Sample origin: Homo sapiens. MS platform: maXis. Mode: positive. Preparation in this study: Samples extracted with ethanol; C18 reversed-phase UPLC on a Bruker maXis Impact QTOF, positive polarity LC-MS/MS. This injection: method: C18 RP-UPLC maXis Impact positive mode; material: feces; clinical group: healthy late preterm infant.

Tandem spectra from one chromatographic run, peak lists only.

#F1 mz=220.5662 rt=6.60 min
strong (>30%): 105.0313 178.9963 197.0059 215.0161
medium (5-30%): 95.0453 150.9798 160.9884 168.9893 216.0191
weak (<5%): 77.0343 106.0355 116.9960 148.9801 161.9874

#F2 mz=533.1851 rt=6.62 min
strong (>30%): 105.0306 163.0703 362.1169 503.1226 504.1262
medium (5-30%): 106.0342 164.0733 197.0062 215.0155 359.0694 363.1205 399.0994 505.1281 521.1320
weak (<5%): 95.0474 149.0544 160.9859 178.9966 295.0769 301.1013 313.0917 319.0392 341.0586 400.1008 417.1149 507.1199 522.1344 531.3431

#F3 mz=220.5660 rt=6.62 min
strong (>30%): 105.0307 178.9966 197.0068 215.0162
medium (5-30%): 77.0378 95.0476 106.0325 150.9801 160.9872 168.9889 198.0108 216.0146
weak (<5%): 196.9794

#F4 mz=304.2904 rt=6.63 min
strong (>30%): 91.0520 212.2303 304.2909
medium (5-30%): 213.2320
weak (<5%): 58.0665 92.0551 105.0297 197.0050 259.1616

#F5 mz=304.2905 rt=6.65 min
strong (>30%): 91.0516 212.2310 304.2908
medium (5-30%): 105.0312 213.2345
weak (<5%): 92.0551 109.0959 123.1133 215.0159

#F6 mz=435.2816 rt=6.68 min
strong (>30%): 155.0655
medium (5-30%): 89.0576 101.0932 111.0406 145.1174 156.0691 157.0806 163.1277 173.0744 217.1009 266.2751 317.1861
weak (<5%): 83.0857 105.0317 106.0337 107.0674 113.0565 127.0714 129.0516 139.0698 149.0558 158.0816 164.1331 255.1500 261.1250 273.1621 284.2874 318.1870

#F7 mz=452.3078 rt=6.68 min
strong (>30%): 155.0656 163.1277
medium (5-30%): 89.0572 101.0927 105.0311 107.0671 111.0411 145.1177 156.0685 157.0813 173.0753 217.1013 255.1501 261.1251 295.0637 317.1862 331.1419
weak (<5%): 127.0729 146.1198 149.0567 158.0847 163.0708 164.1308 273.1628 311.0345 318.1884 449.2351 450.2425

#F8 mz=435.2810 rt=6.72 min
strong (>30%): 155.0649
medium (5-30%): 89.0568 101.0566 101.0929 105.0306 107.0680 111.0407 127.0695 145.1184 149.0557 156.0685 157.0811 163.0698 163.1264 173.0741 217.0993 255.1495 266.2757 317.1841
weak (<5%): 69.0701 105.0667 113.0551 129.0501 146.1215 174.0752 215.0145 261.1257 284.2845

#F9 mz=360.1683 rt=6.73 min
strong (>30%): 105.0301 163.0699
medium (5-30%): 106.0331 164.0733 197.0057 215.0154
weak (<5%): 95.0455 160.9851 178.9942

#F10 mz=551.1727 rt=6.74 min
strong (>30%): 149.0547
medium (5-30%): 105.0300 150.0578 163.0702 193.0788
weak (<5%): 333.0834 548.3680

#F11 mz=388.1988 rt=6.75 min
strong (>30%): 105.0300 163.0697
medium (5-30%): 164.0740 201.1398
weak (<5%): 106.0348 109.0996 123.1137 161.1300

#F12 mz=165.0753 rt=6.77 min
strong (>30%): 95.0463 105.0318
medium (5-30%): 77.0369 106.0349
weak (<5%): 78.0399 96.0495 163.0693

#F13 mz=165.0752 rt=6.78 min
strong (>30%): 95.0462 105.0317
medium (5-30%): 77.0368 106.0347
weak (<5%): 78.0402 96.0498 163.0699

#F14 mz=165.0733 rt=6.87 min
strong (>30%): 95.0452 105.0307
medium (5-30%): 77.0361 106.0330
weak (<5%): 78.0381 96.0480 107.0354 163.0679

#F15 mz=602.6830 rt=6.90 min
strong (>30%): 89.0560 102.0630 121.0588 133.0794 177.1035 247.1935 291.2173 365.1175
medium (5-30%): 73.0263 80.0509 85.0982 87.0399 124.0751 131.0636 144.0702 146.0877 147.0730 155.0922 165.0835 166.0828 221.1286 248.1952 261.0987 363.1597 366.1237 407.1835 451.2100 495.2341

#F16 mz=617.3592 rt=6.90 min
strong (>30%): 89.0559 121.0588 133.0799 177.1033 247.1936 321.2241
medium (5-30%): 80.0514 85.0980 87.0406 102.0631 124.0746 131.0642 134.0828 144.0705 146.0866 147.0728 149.0885 155.0920 165.0829 166.0822 221.1283 248.1973 291.2176 363.1606 407.1853 451.2081 495.2318 539.9814

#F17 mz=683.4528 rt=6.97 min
strong (>30%): 89.0622 121.0678 133.0892 177.1166 247.2114 291.2389 680.4178 680.9189
medium (5-30%): 80.0573 85.1037 87.0469 102.0705 124.0838 131.0736 144.0803 146.0975 147.0842 149.0993 155.1033 165.0952 166.0951 221.1437 248.2152 292.2420 407.2142 451.2418 681.4207 681.9228

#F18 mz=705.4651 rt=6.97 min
strong (>30%): 89.0624 121.0676 133.0892 177.1164 247.2114 291.2391 702.4307 702.9333
medium (5-30%): 80.0568 85.1034 87.0473 102.0701 124.0844 134.0923 144.0807 146.0974 147.0840 155.1030 165.0947 166.0952 221.1438 248.2145 292.2421 407.2143 451.2409 495.2664 703.4351 703.9345

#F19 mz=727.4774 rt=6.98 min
strong (>30%): 89.0624 133.0891 177.1164 247.2112 291.2386 724.4453 724.9480
medium (5-30%): 85.1044 87.0472 102.0704 121.0677 124.0836 131.0732 144.0812 146.0978 147.0843 155.1032 165.0948 166.0949 175.1006 221.1441 248.2141 292.2414 407.2141 451.2412 495.2686 725.4508 725.9512

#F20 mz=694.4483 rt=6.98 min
strong (>30%): 89.0623 133.0890 144.0808 177.1164 247.2115 291.2388 407.2134 451.2405
medium (5-30%): 85.1036 87.0468 121.0679 131.0731 147.0834 149.0996 165.0953 166.0948 175.1014 188.1079 210.1234 221.1437 248.2144 292.2427 363.1870 408.2191 452.2433 495.2680 539.2922 669.3945

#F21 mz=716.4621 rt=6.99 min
strong (>30%): 89.0621 133.0888 177.1166 247.2116 291.2382 451.2403
medium (5-30%): 85.1041 87.0463 121.0680 131.0733 144.0805 147.0840 149.0994 165.0954 166.0942 175.1005 188.1077 221.1440 248.2143 292.2436 363.1868 407.2130 495.2676 496.2699 539.2937 691.4089 691.9102 713.4304

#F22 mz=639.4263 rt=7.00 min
strong (>30%): 89.0625 121.0681 133.0896 177.1169 247.2123 291.2397 636.3926 636.8947 637.3965
medium (5-30%): 80.0575 85.1042 87.0472 102.0705 124.0844 134.0928 144.0813 146.0983 147.0847 149.0989 155.1037 165.0958 166.0959 221.1444 248.2163 292.2425 407.2146 451.2432 637.8969

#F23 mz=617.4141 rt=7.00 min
strong (>30%): 89.0626 121.0683 133.0896 177.1171 247.2123 291.2396 614.3790 614.8810 615.3815
medium (5-30%): 80.0576 85.1041 87.0465 102.0704 124.0843 144.0814 146.0974 147.0844 149.1004 155.1032 163.1165 165.0954 166.0963 221.1450 248.2165 292.2432 407.2145 451.2416 615.8812

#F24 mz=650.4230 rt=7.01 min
strong (>30%): 89.0626 121.0679 133.0897 177.1174 247.2120 291.2400 407.2148 451.2427 495.2706
medium (5-30%): 71.0891 85.1041 131.0735 144.0808 147.0843 149.1005 165.0957 166.0952 184.0783 188.1085 221.1447 248.2161 292.2427 337.1135 363.1874 452.2454 496.2726 539.2993 625.3704

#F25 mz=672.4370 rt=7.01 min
strong (>30%): 89.0626 133.0893 144.0808 177.1172 247.2123 291.2406 407.2144 451.2422
medium (5-30%): 85.1038 87.0471 121.0680 124.0838 147.0841 149.1012 163.1165 165.0951 166.0949 188.1089 221.1441 248.2162 292.2425 363.1879 408.2165 452.2465 495.2689 539.2990 647.3830 669.4027

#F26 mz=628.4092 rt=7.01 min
strong (>30%): 89.0628 121.0681 133.0895 177.1173 247.2122 291.2402 407.2148 451.2431 495.2699
medium (5-30%): 85.1040 87.0465 134.0928 144.0818 147.0849 149.1001 165.0953 166.0956 209.1233 221.1440 248.2147 292.2441 363.1869 408.2170 452.2469 496.2746 539.2960 603.3557 625.3790

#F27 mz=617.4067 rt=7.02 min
strong (>30%): 89.0624 121.0676 133.0893 177.1168 247.2113 614.3756 614.8782 615.3792
medium (5-30%): 80.0575 85.1036 87.0467 102.0703 124.0841 144.0807 146.0981 147.0840 149.0989 155.1027 165.0947 166.0951 221.1440 248.2138 291.2389 319.2314 407.2138 451.2412 495.2690 615.8820

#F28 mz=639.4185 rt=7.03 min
strong (>30%): 89.0624 121.0677 133.0891 177.1166 247.2117 291.2389 636.3906 636.8915 637.3939
medium (5-30%): 80.0570 85.1033 87.0469 102.0708 124.0837 144.0814 146.0984 147.0838 149.0994 155.1037 165.0952 166.0947 221.1431 248.2153 292.2435 407.2140 451.2407 495.2697 637.8977

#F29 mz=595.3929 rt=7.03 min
strong (>30%): 89.0625 121.0676 133.0892 177.1165 247.2117 592.3635 592.8647 593.3668
medium (5-30%): 80.0574 85.1035 87.0472 102.0705 124.0844 144.0810 146.0982 147.0837 149.0992 155.1029 163.1161 165.0946 221.1434 248.2150 279.2375 291.2386 407.2125 451.2413 495.2692 593.8666

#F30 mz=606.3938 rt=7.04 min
strong (>30%): 89.0623 121.0677 133.0889 177.1166 247.2114 291.2389 407.2133 451.2414 495.2685
medium (5-30%): 71.0891 85.1036 87.0451 124.0840 135.0837 144.0807 147.0842 149.0652 149.0998 163.0784 165.0941 166.0939 221.1443 248.2153 363.1867 452.2452 496.2704 539.2949 581.3419

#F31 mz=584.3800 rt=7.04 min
strong (>30%): 89.0626 121.0683 133.0892 177.1166 247.2115 291.2388 407.2146 451.2401 581.3449
medium (5-30%): 85.1042 87.0471 134.0927 144.0799 147.0838 149.0985 165.0953 166.0941 221.1443 241.2232 248.2141 363.1874 393.2315 408.2169 452.2434 495.2664 496.2716 539.2958 582.3467

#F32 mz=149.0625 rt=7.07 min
strong (>30%): 95.0511 105.0376
medium (5-30%): 77.0409 149.0630
weak (<5%): 106.0443

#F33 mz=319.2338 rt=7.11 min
strong (>30%): 319.2347
medium (5-30%): 85.1052 105.0350 149.0631 150.0666 151.0737 173.0550 203.0593 207.0610 317.2058

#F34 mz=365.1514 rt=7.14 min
strong (>30%): 365.1519
medium (5-30%): 89.0633 243.1061 362.7479 363.2448
weak (<5%): 105.0343 133.0932 233.0854 362.2487

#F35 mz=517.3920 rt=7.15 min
strong (>30%): 517.3929
weak (<5%): 89.0651 121.0703 133.0915 144.0845 177.1194 245.1489 247.2154 261.2304 407.2251 451.2517 495.2789 515.3357 515.3773

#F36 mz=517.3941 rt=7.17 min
strong (>30%): 517.3964
weak (<5%): 85.1050 87.0491 89.0650 102.0747 121.0704 124.0857 133.0918 166.1003 177.1207 227.1403 245.1513 251.0938 277.1109 289.1765 451.2521 494.8376 515.3430 515.3860

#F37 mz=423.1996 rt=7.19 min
strong (>30%): 301.1567 420.3028 423.1994
medium (5-30%): 302.1593 353.2157 421.3056
weak (<5%): 85.1069 89.0647 105.0389 107.0920 133.0911 135.1221 153.0019 163.0605 163.0836 179.0557 179.1154 180.9948 207.0614 235.0522 239.1592 243.1090 274.1938 294.1560 334.1861 335.1941 371.2283 372.2353

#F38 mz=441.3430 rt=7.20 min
strong (>30%): 441.3408
medium (5-30%): 89.0638 121.0711 133.0936 247.2170
weak (<5%): 85.1069 93.0748 95.0918 135.0893 147.0890 149.0658 161.1019 163.0808 165.0986 175.1186 177.1232 209.1318 239.1664 248.2193 265.2651 291.2456 296.2068 315.1986 333.2038 375.2135 438.2762 438.7741 439.3224

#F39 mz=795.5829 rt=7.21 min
strong (>30%): 795.5837
weak (<5%): 89.0645 133.0922 177.1226 793.5682

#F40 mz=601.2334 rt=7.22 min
strong (>30%): 601.2338
medium (5-30%): 133.0923 233.0897 381.1125 479.1904
weak (<5%): 71.0897 89.0644 105.0382 121.0703 134.0952 149.0677 163.0822 165.0978 177.1212 221.1487 234.0924 261.1218 261.2326 305.2611 365.1527 382.1155 409.1452 421.1487 451.2504 480.1954 598.4192 598.5154 599.3866

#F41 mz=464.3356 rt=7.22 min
strong (>30%): 464.3299
medium (5-30%): 85.1067 89.0649 133.0923 156.0836 177.1211 318.2228 333.2036 337.1783 377.2206
weak (<5%): 71.0910 87.0499 102.0726 105.0382 111.1218 113.1388 144.0832 161.1411 163.0840 199.1025 239.1598 283.1902 289.1756 375.2195 419.2423 433.2181

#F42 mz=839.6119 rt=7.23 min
strong (>30%): 839.6118
weak (<5%): 89.0638 133.0924 177.1207 836.6602 837.5916

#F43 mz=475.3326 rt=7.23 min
strong (>30%): 472.3208 472.8240 473.3669 475.3299
medium (5-30%): 89.0639 133.0926 177.1223
weak (<5%): 58.0480 71.0895 73.0342 85.1073 105.0392 181.0486 207.0656 227.1162 233.0818 240.1277 241.2307 251.0908 274.1942 277.1087 289.1772 321.1371 333.2099 347.1558 450.3054 455.3649 473.8272

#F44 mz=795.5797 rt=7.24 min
strong (>30%): 795.5798
weak (<5%): 89.0648 133.0917 793.5652

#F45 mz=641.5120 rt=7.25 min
strong (>30%): 89.0640 133.0916 177.1201 639.4346
medium (5-30%): 71.0893 85.1053 87.0482 113.1372 117.0967 127.1539 134.0953 149.0664 163.0823 178.1241 221.1476 639.9133
weak (<5%): 99.1218 111.1210 121.0694 125.1395 131.0764 175.1045 227.2491 261.2333 271.2773 315.3026 371.2473 459.3005

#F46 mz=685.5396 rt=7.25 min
strong (>30%): 89.0643 133.0920 177.1198 683.4634
medium (5-30%): 71.0908 85.1057 113.1380 117.0961 127.1543 131.0767 134.0961 178.1237 221.1486 315.3046
weak (<5%): 87.0486 97.1062 99.1207 111.1208 125.1377 161.1237 175.1061 265.1750 271.2740 362.2491 384.2625 503.3323 682.4604 685.5428

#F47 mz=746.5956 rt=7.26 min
strong (>30%): 89.0644 133.0917 177.1200 746.5961
medium (5-30%): 85.1058 99.1210 113.1372 117.0958 127.1540 131.0763 134.0949 175.1051 183.2188 221.1483 227.2476 265.1770 271.2753 315.3018 547.3567 729.5693 730.5738
weak (<5%): 87.0493 111.1227 161.1252 178.1241 219.1300 309.2040 685.5424

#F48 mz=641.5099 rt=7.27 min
strong (>30%): 89.0639 133.0914 177.1199 639.4343
medium (5-30%): 71.0900 85.1051 87.0481 111.1208 113.1379 117.0950 127.1540 134.0950 221.1468
weak (<5%): 90.0686 99.1199 125.1371 131.0764 135.1052 149.0672 163.0811 175.1030 178.1240 227.2456 271.2757 315.3035 406.2748 459.2996 641.5090

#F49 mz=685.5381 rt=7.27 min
strong (>30%): 89.0637 133.0910 177.1190
medium (5-30%): 85.1052 99.1214 117.0967 127.1535 134.0944 175.1058 221.1476 683.4611
weak (<5%): 71.0899 87.0483 97.1051 111.1215 113.1371 131.0761 178.1224 183.2178 227.2452 271.2729 315.3053 384.2604 450.3018 459.2977 503.3272 682.4333 685.5380

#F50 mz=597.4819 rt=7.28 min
strong (>30%): 89.0639 133.0915 177.1195
medium (5-30%): 71.0897 85.1054 87.0479 134.0959 221.1483 381.1112 595.4060
weak (<5%): 90.0670 99.1210 111.1217 113.1376 117.0952 131.0766 149.0666 163.0824 175.1051 178.1231 233.0878 315.3025 362.2462 371.2428 384.2614 415.2709 479.1855 553.4511

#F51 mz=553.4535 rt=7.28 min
strong (>30%): 89.0638 133.0914 177.1196 551.3784
medium (5-30%): 71.0899 85.1053 99.1216 111.1202 113.1375 117.0954 127.1529 134.0957 184.0807 221.1469 318.2210 371.2443 384.2595
weak (<5%): 87.0489 90.0664 175.1039 178.1244 239.1584 283.1891 296.2065 315.3038 327.2160 509.4257 553.4534
